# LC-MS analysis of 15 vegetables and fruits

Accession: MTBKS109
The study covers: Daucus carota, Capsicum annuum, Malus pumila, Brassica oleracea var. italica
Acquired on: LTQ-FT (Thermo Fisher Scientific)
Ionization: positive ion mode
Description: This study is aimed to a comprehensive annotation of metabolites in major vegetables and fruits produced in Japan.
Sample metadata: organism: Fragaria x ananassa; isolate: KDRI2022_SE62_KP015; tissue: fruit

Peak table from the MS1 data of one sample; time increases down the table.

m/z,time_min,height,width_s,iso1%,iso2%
449.107,34.45,2.5e6,26,23,4
584.270,34.74,1.9e5,38,30,-
579.149,34.81,2.3e6,43,35,-
432.149,34.89,1.0e5,25,19,-
325.112,34.95,9.6e4,69,-,-
652.113,35.02,1.7e5,36,27,-
422.165,35.10,2.2e5,31,21,-
1155.275,35.10,1.5e5,90,73,-
377.107,35.17,7.2e5,31,16,-
465.102,35.23,5.0e5,31,22,-
705.180,35.31,6.7e5,29,40,12
865.214,35.40,2.5e5,26,49,-
681.165,35.49,1.1e5,21,-,-
270.079,35.58,1.2e5,20,23,-
670.270,35.66,1.6e6,23,35,9
273.075,35.66,3.9e5,29,16,-
867.211,35.66,1.6e5,23,44,-
414.197,35.66,9.7e4,23,-,-
295.128,35.81,1.1e5,25,-,-
579.171,35.94,7.0e6,20,32,8
584.270,35.94,1.4e6,18,31,-
1011.269,36.00,2.7e5,22,-,-
271.060,36.11,1.6e6,26,16,-
614.738,36.11,2.9e5,30,-,-
883.230,36.11,2.2e5,18,35,-
747.090,36.11,2.1e5,30,-,-
610.569,36.11,1.8e5,26,-,-
674.484,36.11,1.5e5,42,-,-
433.055,36.11,1.4e5,26,-,-
847.063,36.11,1.2e5,27,-,-
613.692,36.11,1.1e5,26,-,-
433.112,36.18,4.7e7,26,24,5
865.216,36.18,3.3e6,18,46,-
677.020,36.18,3.9e5,30,-,-
673.220,36.18,3.3e5,30,-,-
612.647,36.18,2.5e5,26,-,-
748.641,36.18,1.8e5,34,-,-
964.822,36.18,1.5e5,34,-,-
959.686,36.18,1.3e5,34,-,-
615.791,36.18,1.2e5,34,-,-
846.063,36.18,1.1e5,22,-,-
671.967,36.24,1.7e5,25,-,-
170.081,36.24,1.3e5,24,-,-
1300.326,36.30,1.4e5,16,-,-
870.216,36.44,1.2e5,17,-,-
474.139,36.51,3.7e5,20,20,-
579.148,36.58,2.9e6,19,33,7
955.249,36.58,1.1e5,19,-,-
377.107,36.64,9.1e6,26,18,4
770.235,36.64,2.8e5,26,31,-
394.134,36.64,2.6e5,26,15,-
399.089,36.64,2.2e5,26,21,-
1155.276,36.64,2.1e5,51,74,-
584.255,36.64,1.5e5,17,-,-
775.189,36.64,1.5e5,17,31,-
753.211,36.64,1.1e5,21,-,-
791.161,36.64,9.8e4,17,-,-
422.165,36.69,8.8e5,26,20,-
415.063,36.69,2.1e5,26,11,-
943.331,36.69,8.7e4,13,-,-
676.207,36.75,1.8e5,21,30,-
867.211,36.80,2.7e6,43,51,16
646.178,36.80,1.2e5,15,-,-
487.191,36.80,1.1e5,15,-,-
192.069,37.16,9.6e4,26,-,-
951.216,37.16,9.5e4,52,58,-
670.270,37.22,1.0e5,21,30,-
544.238,37.22,8.7e4,21,-,-
535.107,37.37,1.4e6,21,27,6
317.123,37.37,1.1e5,21,-,-
584.270,37.45,2.6e5,21,31,-
791.180,37.45,2.4e5,25,47,13
519.243,37.52,5.7e5,20,28,5
387.201,37.52,3.5e5,16,20,-
568.275,37.52,1.7e5,20,33,-
456.143,37.63,1.8e5,20,-,-
420.186,37.63,1.6e5,20,-,-
693.238,37.63,1.0e5,16,-,-
344.134,37.85,1.3e5,23,-,-
293.116,37.85,1.3e5,19,-,-
291.086,37.90,2.2e6,38,17,2
423.179,37.90,1.3e6,19,21,-
576.219,37.90,2.1e5,19,28,-
468.237,37.90,1.7e5,19,19,-
617.185,37.90,1.6e5,23,42,-
697.160,37.90,1.4e5,18,30,-
1155.276,37.95,5.4e5,42,64,26
579.144,38.02,1.5e5,31,-,-
563.154,38.08,3.7e5,40,36,-
284.095,38.08,1.7e5,19,-,-
501.102,38.14,3.3e5,17,-,-
400.217,38.22,8.8e4,17,-,-
670.269,38.30,4.7e5,17,34,-
291.107,38.30,8.8e4,145,-,-
434.201,38.30,8.5e4,17,-,-
357.117,38.37,1.7e5,19,-,-
597.181,38.37,1.4e5,24,27,-
422.217,38.43,4.7e6,19,24,4
449.107,38.43,1.3e5,27,19,-
331.153,38.43,1.2e5,18,-,-
456.143,38.43,1.1e5,19,-,-
334.138,38.43,8.9e4,19,-,-
361.164,38.48,1.3e5,23,24,-
558.254,38.54,2.0e5,19,28,-
613.270,38.54,1.4e5,19,-,-
333.117,38.54,1.3e5,139,-,-
436.196,38.60,8.7e4,21,-,-
868.213,38.68,2.2e5,26,-,-
452.227,38.68,1.4e5,21,-,-
617.076,38.68,1.3e5,33,-,-
851.217,38.76,5.2e5,19,47,-
403.101,38.76,9.2e4,22,-,-
675.750,39.02,2.3e5,18,-,-
612.646,39.02,1.7e5,26,-,-
843.094,39.02,1.5e5,26,-,-
1059.332,39.02,1.4e5,13,-,-
964.829,39.02,1.3e5,32,-,-
962.243,39.02,1.1e5,26,-,-
674.480,39.02,1.1e5,26,-,-
967.423,39.02,1.0e5,37,-,-
610.568,39.02,9.2e4,26,-,-
519.112,39.08,4.2e7,22,27,6
1037.220,39.08,1.4e6,17,52,18
271.060,39.08,5.5e5,22,16,-
673.221,39.08,2.5e5,26,-,-
614.740,39.08,2.3e5,26,-,-
747.089,39.08,1.9e5,26,-,-
748.642,39.08,1.6e5,17,-,-
671.964,39.08,1.3e5,26,-,-
538.127,39.08,9.2e4,37,-,-
387.201,39.19,7.8e5,23,22,-
867.211,39.45,1.4e6,38,51,15
851.217,39.45,8.8e5,47,52,16
440.148,39.45,1.5e5,24,-,-
451.123,39.53,1.3e6,28,23,4
1139.282,39.53,1.8e5,49,64,-
422.217,39.60,5.0e6,23,25,4
452.227,39.60,5.6e5,18,21,-
665.149,39.60,1.0e5,30,-,-
677.022,39.60,9.9e4,183,-,-
331.154,39.60,9.3e4,23,-,-
563.154,39.75,6.3e5,38,34,7
436.196,39.84,1.9e5,18,-,-
595.201,39.84,1.5e5,26,-,-
291.086,39.91,1.1e5,30,-,-
785.082,39.97,1.0e6,36,40,-
954.119,39.97,5.7e5,36,-,-
955.111,39.97,5.3e5,36,44,14
767.071,39.97,4.7e5,33,35,10
919.082,39.97,3.5e5,33,42,15
568.275,39.97,1.9e5,15,-,-
929.126,39.97,1.9e5,33,47,-
617.077,39.97,8.8e4,33,-,-
1155.276,40.03,3.5e5,63,67,25
470.158,40.15,4.5e5,17,22,-
353.144,40.21,2.4e5,21,16,-
447.055,40.21,1.1e5,33,-,-
787.087,40.21,1.1e5,33,-,-
449.107,40.38,2.8e5,40,22,-
666.153,40.38,9.9e4,33,-,-
579.148,40.44,6.2e5,36,32,7
857.270,40.44,2.4e5,18,38,-
452.227,40.56,8.6e4,15,-,-
867.210,40.63,2.8e5,36,52,15
665.149,40.63,2.6e5,33,-,-
565.191,40.69,1.1e5,29,33,-
569.320,40.69,8.6e4,11,-,-
321.147,40.76,1.7e5,22,13,-
1123.285,40.76,1.4e5,36,-,-
1140.285,40.82,1.1e5,44,38,-
575.233,40.87,1.6e5,19,28,-
835.222,40.93,1.5e5,42,53,-
537.123,41.01,1.0e6,24,26,7
508.217,41.08,4.5e5,18,28,-
475.123,41.15,1.8e6,21,25,6
435.128,41.15,3.7e5,21,24,-
433.112,41.29,3.8e5,22,25,-
917.066,41.36,9.7e4,116,49,-
953.091,41.40,1.0e5,41,-,-
851.216,41.77,3.0e5,44,47,16
265.143,41.77,1.0e5,20,-,-
465.232,41.88,1.2e5,20,-,-
350.217,41.88,1.1e5,15,-,-
438.085,41.88,8.8e4,15,-,-
867.211,41.93,3.7e5,32,46,14
482.259,41.93,9.3e4,25,-,-
835.222,42.09,1.3e5,39,49,-
1140.285,42.14,1.0e5,58,42,-
914.162,42.14,9.1e4,17,51,-
522.290,42.35,2.0e5,17,27,-
443.190,42.48,3.9e5,17,20,4
953.208,42.55,1.3e5,33,52,24
519.112,43.11,3.5e5,37,27,-
331.154,43.15,1.6e5,17,19,-
540.243,43.24,9.4e4,25,31,-
491.175,43.28,1.2e5,15,25,-
460.181,43.28,1.2e5,18,23,-
482.259,43.40,2.9e5,18,20,-
465.232,43.40,2.2e5,18,25,-
510.290,43.40,1.2e5,18,26,-
771.102,43.40,9.5e4,29,38,-
521.129,43.46,2.3e5,22,26,7
969.084,43.53,8.9e4,134,49,-
581.149,43.59,1.0e5,18,31,-
819.233,43.83,3.1e5,21,39,13
841.349,43.83,2.8e5,17,51,-
460.181,43.91,6.3e5,21,22,4
535.201,43.91,3.5e5,17,25,-
275.091,43.91,1.2e5,25,14,-
377.086,43.98,1.2e6,33,20,3
563.154,44.05,1.4e5,59,34,-
479.081,44.41,4.7e6,23,24,5
841.349,44.41,2.5e6,18,48,14
303.050,44.41,1.1e5,18,-,-
465.102,44.49,3.1e5,19,23,-
463.196,44.56,4.1e5,19,27,6
317.138,44.56,1.1e5,18,-,-
510.233,44.56,9.5e4,19,23,-
609.217,44.66,2.4e5,21,31,-
568.332,44.80,3.9e5,16,31,6
551.306,44.80,1.9e5,16,27,-
917.067,44.80,9.0e4,45,48,-
839.334,45.33,1.1e5,20,45,-
437.144,45.38,2.4e5,19,26,-
371.206,45.51,1.9e5,22,19,-
551.103,45.58,3.6e5,18,25,-
579.206,45.65,4.8e5,21,30,-
626.244,45.65,1.9e5,35,29,-
331.153,45.74,8.6e4,20,18,-
345.169,45.80,1.2e5,15,23,-
540.243,45.80,8.6e4,18,27,-
609.217,45.95,5.0e5,18,31,-
537.196,45.95,1.2e5,18,32,-
505.191,46.22,5.6e5,20,24,6
350.217,46.37,1.7e5,21,16,-
378.248,46.37,1.0e5,25,23,-
371.206,46.44,2.5e5,21,18,-
485.139,46.63,1.2e5,23,56,-
621.217,46.68,1.1e6,19,31,8
328.139,46.68,7.5e5,27,17,2
490.191,46.68,3.8e5,12,21,-
640.191,46.68,3.5e5,19,61,-
649.224,46.68,2.8e5,12,-,-
811.271,46.68,2.5e5,12,-,-
648.177,46.68,1.9e5,19,72,-
493.125,46.68,1.6e5,19,40,-
973.323,46.68,1.6e5,12,42,-
325.113,46.68,1.3e5,19,-,-
652.245,46.68,1.3e5,12,-,-
487.165,46.68,1.1e5,12,-,-
473.165,46.68,9.6e4,19,24,-
1135.381,46.68,9.2e4,12,-,-
483.123,46.68,8.8e4,19,26,-
464.227,46.73,6.8e5,19,25,4
638.244,46.73,1.7e5,26,30,-
333.094,46.73,1.7e5,27,15,-
311.112,46.73,1.0e5,23,-,-
643.199,46.78,1.7e5,27,-,-
449.107,46.90,5.9e5,17,24,5
463.086,46.95,1.9e6,17,24,5
373.222,46.95,1.4e5,20,-,-
551.305,47.16,1.4e6,19,29,7
533.295,47.16,9.1e5,19,28,6
573.287,47.16,2.6e5,19,28,-
568.332,47.16,1.2e5,19,32,-
589.261,47.16,1.0e5,15,29,-
517.170,47.26,3.1e5,19,29,-
494.238,47.32,9.8e4,14,-,-
327.107,47.44,4.9e5,20,17,-
436.290,47.49,1.8e6,15,23,5
419.263,47.49,5.5e5,15,22,-
464.321,47.49,5.0e5,15,25,4
221.190,47.49,3.4e5,15,17,-
837.519,47.49,3.2e5,15,43,-
401.253,47.49,3.2e5,15,20,-
464.227,47.49,3.0e5,19,28,-
854.545,47.49,2.0e5,15,47,-
239.200,47.49,1.6e5,15,17,-
462.305,47.49,9.1e4,15,-,-
441.245,47.54,4.5e5,23,23,-
457.219,47.54,2.1e5,23,21,-
493.097,47.59,5.2e5,15,27,-
524.270,47.82,3.4e5,23,26,-
529.225,47.88,9.0e4,19,-,-
327.107,48.08,2.3e5,24,16,-
309.096,48.08,1.2e5,24,15,-
549.218,48.21,1.0e5,17,30,-
275.091,48.36,8.6e4,21,-,-
535.107,48.43,1.4e6,16,27,6
607.201,48.43,1.7e5,19,33,-
373.149,48.87,2.4e5,21,19,-
445.133,49.30,2.0e5,18,23,-
472.190,49.38,1.2e5,17,27,-
441.245,50.00,4.4e5,23,24,-
505.352,50.00,4.3e5,16,31,7
383.242,50.00,9.2e4,16,26,-
419.263,50.04,2.3e6,16,24,4
401.253,50.04,8.9e5,16,25,4
221.190,50.04,2.4e5,16,19,-
457.220,50.04,2.4e5,23,21,9
464.321,50.04,2.4e5,16,24,-
436.290,50.04,2.1e5,16,22,-
859.502,50.04,1.7e5,16,44,21
854.546,50.04,1.6e5,12,40,-
239.200,50.04,1.2e5,16,-,-
437.144,50.12,9.8e4,17,21,-
523.144,50.18,8.6e4,18,26,-
373.149,50.24,2.0e5,20,17,-
211.096,50.24,1.3e5,20,13,-
477.211,50.24,9.6e4,18,-,-
519.206,50.62,1.5e5,20,28,-
805.327,50.82,2.4e5,17,46,13
551.175,50.82,1.6e5,17,26,-
466.264,51.03,9.1e5,18,25,5
914.494,51.03,2.4e5,18,49,-
491.118,51.03,1.8e5,18,24,-
487.193,51.03,1.1e5,18,27,-
471.220,51.03,1.0e5,23,27,-
449.238,51.09,1.1e5,18,-,-
550.322,51.09,9.8e4,14,-,-
919.449,51.09,8.8e4,18,-,-
807.344,51.42,9.7e4,19,45,-
550.322,51.89,9.9e4,21,-,-
439.230,52.00,8.8e4,21,22,-
565.191,52.17,7.1e5,19,30,7
505.352,52.17,6.2e5,23,32,6
487.341,52.17,1.4e5,23,31,-
667.403,52.17,1.2e5,19,40,-
459.149,52.31,1.4e6,17,23,5
515.284,52.39,9.5e4,18,28,-
550.322,52.45,2.5e5,18,28,6
555.277,52.45,1.3e5,18,29,-
488.238,52.76,1.4e5,22,28,-
807.343,53.06,3.0e6,19,49,14
845.299,53.06,9.2e4,19,60,-
829.325,53.06,9.0e4,19,45,-
823.338,53.13,1.1e5,27,47,10
883.529,53.45,1.6e5,15,-,-
883.863,53.45,1.3e5,15,-,-
651.191,53.87,8.7e4,20,32,-
595.144,54.33,5.1e6,20,33,8
373.149,54.50,5.3e5,21,20,-
893.343,54.71,1.3e5,18,47,-
432.259,56.51,4.6e5,17,23,3
437.214,56.51,3.0e5,25,22,-
453.188,56.51,1.6e5,21,22,-
459.149,56.59,3.4e5,21,22,-
473.165,56.87,2.8e5,22,23,-
529.279,56.91,1.6e5,18,34,-
546.305,56.91,1.5e5,18,32,-
567.234,56.91,9.3e4,25,34,-
265.143,56.98,9.6e5,25,19,2
551.261,56.98,3.1e5,25,30,5
247.133,56.98,1.6e5,21,17,-
505.133,57.51,8.2e5,22,27,6
489.357,58.81,6.5e5,22,34,6
471.346,58.81,2.2e5,22,32,5
870.864,59.29,1.1e5,15,-,-
387.164,59.44,4.7e5,21,19,-
221.190,59.96,9.1e5,29,18,-
239.200,59.96,3.9e5,29,14,-
613.338,59.96,1.7e5,29,-,-
412.272,59.96,1.6e5,18,51,-
603.310,59.96,1.4e5,29,44,55
566.326,59.96,1.3e5,18,38,-
274.237,59.96,1.2e5,29,15,-
404.286,59.96,1.0e5,18,-,-
257.211,59.96,9.4e4,29,-,-
203.179,59.96,9.3e4,29,-,-
597.367,59.96,8.6e4,23,46,-
592.332,60.12,2.8e5,17,34,-
473.164,61.24,4.4e5,22,23,5
316.284,63.80,3.1e5,19,20,-
316.284,64.55,8.9e5,20,20,-
534.327,65.39,1.1e6,18,28,6
539.282,65.39,1.7e5,22,29,6
1050.621,65.39,1.5e5,18,60,19
555.256,65.39,1.3e5,22,29,10
228.268,65.61,1.3e5,15,16,-
318.300,66.75,5.1e5,17,21,-
318.300,68.13,8.5e4,16,14,-
505.352,69.72,7.0e5,23,36,6
546.378,69.72,1.4e5,21,38,9
487.341,69.72,1.2e5,23,34,-
469.331,69.72,1.1e5,23,34,-
228.195,70.36,8.9e4,34,15,-
404.206,72.44,5.0e5,26,24,-
387.180,72.44,4.6e5,26,22,4
790.379,72.44,3.5e5,22,48,12
811.308,72.44,2.0e5,18,53,22
425.136,72.44,1.6e5,30,25,8
249.206,72.69,1.7e5,37,15,-
1120.608,73.17,1.2e5,16,-,-
650.175,73.23,2.6e5,22,35,-
748.640,73.23,1.9e5,30,-,-
843.095,73.23,1.8e5,30,-,-
964.826,73.23,1.7e5,25,-,-
967.409,73.23,1.1e5,35,-,-
253.085,73.28,2.3e7,28,18,2
505.163,73.28,1.9e6,22,35,6
